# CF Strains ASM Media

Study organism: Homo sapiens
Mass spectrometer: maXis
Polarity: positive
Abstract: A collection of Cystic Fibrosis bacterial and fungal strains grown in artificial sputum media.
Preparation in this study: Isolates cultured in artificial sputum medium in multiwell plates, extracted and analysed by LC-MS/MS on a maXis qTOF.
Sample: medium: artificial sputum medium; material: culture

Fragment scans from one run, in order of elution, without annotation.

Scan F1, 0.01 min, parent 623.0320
strong (>30%): 351.966 393.971 455.985 475.990 477.990 540.005 558.018 623.034
medium (5-30%): 274.929 540.998

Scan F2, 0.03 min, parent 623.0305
strong (>30%): 455.986 540.005 558.021 623.033
medium (5-30%): 289.944 413.979 475.986 477.989 478.989 541.011

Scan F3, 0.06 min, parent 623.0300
strong (>30%): 540.006 623.033
medium (5-30%): 393.973 413.970 415.973 455.983 475.992 477.987 541.004 558.012

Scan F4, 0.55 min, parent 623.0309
strong (>30%): 477.987 540.005 558.014 623.033
medium (5-30%): 393.972 395.963 413.973 415.973 455.983 541.004

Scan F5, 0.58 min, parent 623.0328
strong (>30%): 477.990 540.005 623.030
medium (5-30%): 332.960 411.982 415.970 455.992 457.975 476.000 558.018

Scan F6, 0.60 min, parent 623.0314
strong (>30%): 415.970 477.990 540.007 558.013 623.033
medium (5-30%): 393.975 455.990 457.981 475.996 540.997

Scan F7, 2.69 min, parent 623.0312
strong (>30%): 413.969 415.970 455.979 476.003 477.987 478.992 540.004 558.017 623.036
medium (5-30%): 309.951

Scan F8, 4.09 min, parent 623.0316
strong (>30%): 393.969 475.994 540.008 558.017 623.030
medium (5-30%): 289.940 413.972 455.991 477.990 541.008

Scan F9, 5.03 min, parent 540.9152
strong (>30%): 352.951 379.032 380.040 381.031 382.035 538.918 540.916
medium (5-30%): 182.076 354.946 444.927

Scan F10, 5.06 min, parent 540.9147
strong (>30%): 210.067 352.948 354.945 379.034 381.032 540.913
medium (5-30%): 153.003 200.953 202.954 382.032

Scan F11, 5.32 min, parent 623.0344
strong (>30%): 331.950 413.975 455.985 475.986 477.990 540.008 541.009 558.015 623.031
medium (5-30%): 393.970

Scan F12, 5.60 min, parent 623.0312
strong (>30%): 371.966 415.969 477.990 540.005 558.011 621.420 623.034
medium (5-30%): 351.952 373.965 455.993

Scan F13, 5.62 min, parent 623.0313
strong (>30%): 455.989 477.988 540.004 621.418 623.032
medium (5-30%): 373.971 413.980 475.998 541.002 558.022

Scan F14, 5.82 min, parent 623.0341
strong (>30%): 282.276 477.991 540.005 623.037
medium (5-30%): 167.029 320.952 333.951 373.969 393.969 558.022

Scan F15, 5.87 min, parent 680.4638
strong (>30%): 680.459
medium (5-30%): 244.201 404.068 422.887 453.221 510.749 546.907 561.361 566.999 622.033

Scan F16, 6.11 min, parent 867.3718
strong (>30%): 453.166
medium (5-30%): 301.019 437.191 454.172 455.168
weak (<5%): 151.017 449.732 456.172 687.343 754.948

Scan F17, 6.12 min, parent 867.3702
strong (>30%): 453.169 454.168
medium (5-30%): 437.191 455.168 456.171
weak (<5%): 100.998 177.056 370.044 402.970 424.278

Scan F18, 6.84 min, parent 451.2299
strong (>30%): 451.228
medium (5-30%): 96.042 149.129 179.069 183.095 259.215 313.038 325.136 332.986 413.254

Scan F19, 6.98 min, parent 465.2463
strong (>30%): 465.246
medium (5-30%): 213.187 225.125 254.059 289.877 322.210 352.847 365.269 395.392 429.292

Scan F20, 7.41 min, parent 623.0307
strong (>30%): 349.964 477.988 540.008 623.037
medium (5-30%): 156.949 224.984 413.976 455.995 475.995 558.012

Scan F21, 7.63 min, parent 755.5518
strong (>30%): 184.074
medium (5-30%): 91.930 125.000 185.070 186.074 190.089 216.119 312.163 434.708 496.363

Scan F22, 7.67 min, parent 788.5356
strong (>30%): 184.073
medium (5-30%): 161.147 180.917 203.130 315.999 401.176 451.018 455.224 580.516 761.449

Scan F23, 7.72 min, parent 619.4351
strong (>30%): 477.988 540.017 619.438
medium (5-30%): 287.951 310.995 313.264 393.976 413.970 455.993 475.983

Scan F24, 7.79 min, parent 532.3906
strong (>30%): 532.388
medium (5-30%): 114.097 190.049 225.077 242.285 250.970 355.151 387.155 455.165 472.242

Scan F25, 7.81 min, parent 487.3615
strong (>30%): 487.359
medium (5-30%): 145.050 156.073 168.084 198.866 244.885 285.148 289.156 300.153 485.068

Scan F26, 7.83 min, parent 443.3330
strong (>30%): 340.323 443.334
medium (5-30%): 99.117 124.042 149.027 152.154 212.233 219.157 283.262 361.312

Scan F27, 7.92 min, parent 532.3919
strong (>30%): 532.396
medium (5-30%): 87.045 132.104 140.137 206.070 311.262 339.101 340.334 401.268 434.879

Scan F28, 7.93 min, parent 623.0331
strong (>30%): 475.989 477.999 540.006 558.017 623.034
medium (5-30%): 260.048 264.267 343.224 542.005 620.438

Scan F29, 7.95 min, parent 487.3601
strong (>30%): 487.360
medium (5-30%): 136.978 152.152 184.073 185.096 242.276 300.863 314.105 339.104 374.239

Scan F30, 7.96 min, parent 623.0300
strong (>30%): 264.270 290.879 393.974 413.972 475.997 477.986 540.004 558.015 621.442 623.029

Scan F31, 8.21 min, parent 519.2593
strong (>30%): 519.259
medium (5-30%): 104.998 268.298 287.159 293.108 307.117 338.339 363.181 364.171 426.220

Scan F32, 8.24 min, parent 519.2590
strong (>30%): 519.261
medium (5-30%): 307.109 308.116 363.168 364.175 371.967 465.563 510.161 516.330 517.216

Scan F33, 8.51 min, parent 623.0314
strong (>30%): 393.967 475.994 477.987 540.008 558.013 623.028
medium (5-30%): 184.069 414.971 455.980 541.008

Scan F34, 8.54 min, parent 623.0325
strong (>30%): 184.076 264.267 282.283 351.963 393.969 413.989 540.008 558.016 620.361 623.034

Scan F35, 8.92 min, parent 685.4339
strong (>30%): 685.436
medium (5-30%): 184.072 184.097 292.295 297.230 514.913 552.328 553.328 614.601 630.312

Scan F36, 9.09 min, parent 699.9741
strong (>30%): 184.073
medium (5-30%): 117.091 137.110 175.130 215.144 242.285 273.192 339.312 504.675 605.551

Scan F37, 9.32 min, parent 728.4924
strong (>30%): 117.091 184.075 591.532 685.437 686.438
medium (5-30%): 157.103 186.125 589.518 592.547 687.438

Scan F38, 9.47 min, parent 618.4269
strong (>30%): 87.045 145.086 160.117 184.078 219.174 233.180 264.270 282.281 615.582 616.573

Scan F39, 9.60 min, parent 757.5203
strong (>30%): 184.073

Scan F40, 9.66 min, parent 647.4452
strong (>30%): 264.269 630.619 644.598
medium (5-30%): 87.046 125.103 262.252 264.307 277.123 614.606 647.448

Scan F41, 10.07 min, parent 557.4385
strong (>30%): 557.440
medium (5-30%): 135.084 163.150 210.147 238.258 268.172 283.295 319.276 369.143 549.737

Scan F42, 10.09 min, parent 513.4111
strong (>30%): 513.411
medium (5-30%): 95.082 228.210 231.132 234.195 283.262 388.176 401.218 469.322 511.389

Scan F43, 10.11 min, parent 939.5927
strong (>30%): 937.578 939.595
medium (5-30%): 233.082 473.230 528.296 628.496 637.290 638.319 732.427 910.013

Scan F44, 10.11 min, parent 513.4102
strong (>30%): 513.410
medium (5-30%): 109.097 142.934 157.088 175.059 245.224 255.172 283.264 354.809 469.310

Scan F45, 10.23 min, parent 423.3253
strong (>30%): 423.326
medium (5-30%): 407.296 408.295
weak (<5%): 125.134 156.105 324.208 335.242 365.242 380.049 394.282

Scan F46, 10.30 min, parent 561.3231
strong (>30%): 282.279 310.309
medium (5-30%): 264.257 281.301 309.327 327.333 558.340 559.380 559.515 561.317

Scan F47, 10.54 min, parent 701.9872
strong (>30%): 184.074
medium (5-30%): 164.009 176.137 177.119 264.179 331.253 561.504 563.489 563.528 606.555

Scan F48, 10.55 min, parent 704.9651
strong (>30%): 184.073
medium (5-30%): 235.161 251.177 419.252 423.279 430.252 604.537 605.549 663.459 702.506

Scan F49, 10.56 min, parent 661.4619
strong (>30%): 661.466
medium (5-30%): 107.966 124.088 195.098 238.150 264.274 405.221 423.278 489.352 523.462

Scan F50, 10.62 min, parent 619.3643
strong (>30%): 264.268 265.271 311.959 373.966 540.000 619.365
medium (5-30%): 283.286 456.007 558.014 617.588

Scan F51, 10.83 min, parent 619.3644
strong (>30%): 109.101 252.271 264.267 282.277 362.304 393.971 540.004 619.368
medium (5-30%): 282.335 363.321

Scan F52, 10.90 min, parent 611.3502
strong (>30%): 313.181 553.387
medium (5-30%): 181.083 244.904 255.239 263.195 310.308 314.186 554.390 609.338

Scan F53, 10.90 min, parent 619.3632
strong (>30%): 264.268 313.180 362.297 553.389 554.390 616.595 617.581 619.366
medium (5-30%): 184.130 604.605

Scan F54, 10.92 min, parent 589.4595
strong (>30%): 587.549
medium (5-30%): 115.076 153.065 200.123 242.273 254.239 310.308 445.283 467.306 559.309

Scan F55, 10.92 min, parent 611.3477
strong (>30%): 313.183 553.387 554.388 609.338
medium (5-30%): 250.255 263.197 283.268 314.185 336.320 372.369

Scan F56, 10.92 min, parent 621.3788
strong (>30%): 264.268 313.178 314.179 393.968 553.386 554.393 618.607 619.363
medium (5-30%): 573.366 619.415

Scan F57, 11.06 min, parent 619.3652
strong (>30%): 264.266 362.301 540.005 573.372 604.592 616.560 617.393 619.366
medium (5-30%): 123.043 363.305

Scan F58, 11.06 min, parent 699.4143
strong (>30%): 699.416
medium (5-30%): 81.070 107.090 155.007 184.075 264.292 313.200 456.816 500.192 596.389

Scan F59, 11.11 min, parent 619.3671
strong (>30%): 124.075 185.080 264.270 282.274 362.310 539.499 540.003 558.003 616.560 619.368

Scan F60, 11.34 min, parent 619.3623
strong (>30%): 264.268 540.002 616.575 619.365
medium (5-30%): 175.135 204.977 311.134 380.308 459.393 558.020

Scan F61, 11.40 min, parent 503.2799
strong (>30%): 457.277 503.283
medium (5-30%): 126.040 161.129 168.078 206.037 241.107 256.905 321.082 464.961

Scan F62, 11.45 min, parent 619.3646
strong (>30%): 264.268 475.998 619.363
medium (5-30%): 254.249 313.193 350.949 367.292 387.158 477.997 617.447

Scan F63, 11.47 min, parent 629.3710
strong (>30%): 629.365
medium (5-30%): 115.084 157.080 216.920 463.290 469.308 498.262 512.185 626.655 627.352

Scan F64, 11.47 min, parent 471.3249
strong (>30%): 471.324
medium (5-30%): 133.106 150.077 218.915 226.892 235.162 295.203 341.155 353.128 356.078

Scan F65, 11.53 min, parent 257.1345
strong (>30%): 146.059 147.069 175.063
medium (5-30%): 132.079 162.057 186.058 188.069 189.074 200.064 213.059

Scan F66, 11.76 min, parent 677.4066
strong (>30%): 677.405
medium (5-30%): 103.988 117.091 130.087 156.988 235.199 292.314 299.162 383.322 466.351

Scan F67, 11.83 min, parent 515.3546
strong (>30%): 515.354
medium (5-30%): 80.947 229.244 242.289 255.060 318.805 336.802 372.155 427.807 513.530

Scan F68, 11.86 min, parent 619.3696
strong (>30%): 264.267 282.284 331.208 455.992 540.017 619.367
medium (5-30%): 193.191 287.143 505.324 558.033

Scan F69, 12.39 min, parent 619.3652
strong (>30%): 540.006 619.360
medium (5-30%): 186.861 264.268 307.177 371.160 415.012 559.514 616.122 617.559

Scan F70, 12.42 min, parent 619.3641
strong (>30%): 120.938 264.270 355.281 419.411 540.001 552.682 559.514 617.405 619.364
medium (5-30%): 539.789

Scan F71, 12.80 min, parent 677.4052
strong (>30%): 264.264 495.266 551.330 607.389 677.410
medium (5-30%): 378.907 538.396 552.324 663.455 664.451

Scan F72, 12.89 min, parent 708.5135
strong (>30%): 495.268 551.327 607.390 608.398 663.457
medium (5-30%): 439.202 496.282 497.278 552.329 664.462

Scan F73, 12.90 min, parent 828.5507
strong (>30%): 165.115 166.098
medium (5-30%): 108.062 115.076 124.089 125.078 164.152 167.101 169.130 648.629

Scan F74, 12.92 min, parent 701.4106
strong (>30%): 701.410
medium (5-30%): 184.072 219.141 267.271 525.259 561.513 607.407 608.413 618.086 698.447

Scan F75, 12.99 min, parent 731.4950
strong (>30%): 686.440 687.442
medium (5-30%): 184.073 685.438 688.443 689.448

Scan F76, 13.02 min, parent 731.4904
strong (>30%): 686.439 687.440 688.444
medium (5-30%): 206.118 537.394 551.332 685.438 689.448 727.476
weak (<5%): 193.125

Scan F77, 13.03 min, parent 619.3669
strong (>30%): 264.268 558.016 573.361 619.366
medium (5-30%): 198.863 218.126 251.925 282.280 477.989 540.009

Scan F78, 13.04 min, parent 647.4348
strong (>30%): 264.268 265.275
medium (5-30%): 251.168 252.266 282.280 283.280 327.243 559.371 602.635 647.434

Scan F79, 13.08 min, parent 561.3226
strong (>30%): 515.322 559.382 559.515 561.325
medium (5-30%): 90.977 140.905 237.185 249.108 282.298 310.308

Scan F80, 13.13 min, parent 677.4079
strong (>30%): 495.264 551.329 607.390 663.455
medium (5-30%): 439.202 496.274 552.330 608.389 664.452 677.402

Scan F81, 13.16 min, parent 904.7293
strong (>30%): 242.284 243.288 663.449
medium (5-30%): 87.041 210.753 286.980 436.791 510.843 607.387 664.441

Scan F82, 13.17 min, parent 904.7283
strong (>30%): 242.284 663.450
medium (5-30%): 146.091 243.286 244.289 495.268 551.330 599.501 601.513 607.386

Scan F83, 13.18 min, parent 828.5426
strong (>30%): 165.112 166.098 184.074
medium (5-30%): 97.081 124.089 216.924 256.960 551.509 756.541 762.497

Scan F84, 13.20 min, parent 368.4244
strong (>30%): 368.424
medium (5-30%): 85.114 87.975 184.074 186.907 271.152 283.197 324.327 325.321 341.204

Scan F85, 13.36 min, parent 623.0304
strong (>30%): 413.968 455.988 477.986 540.018 558.009 623.031
medium (5-30%): 83.027 115.091 457.981 541.011
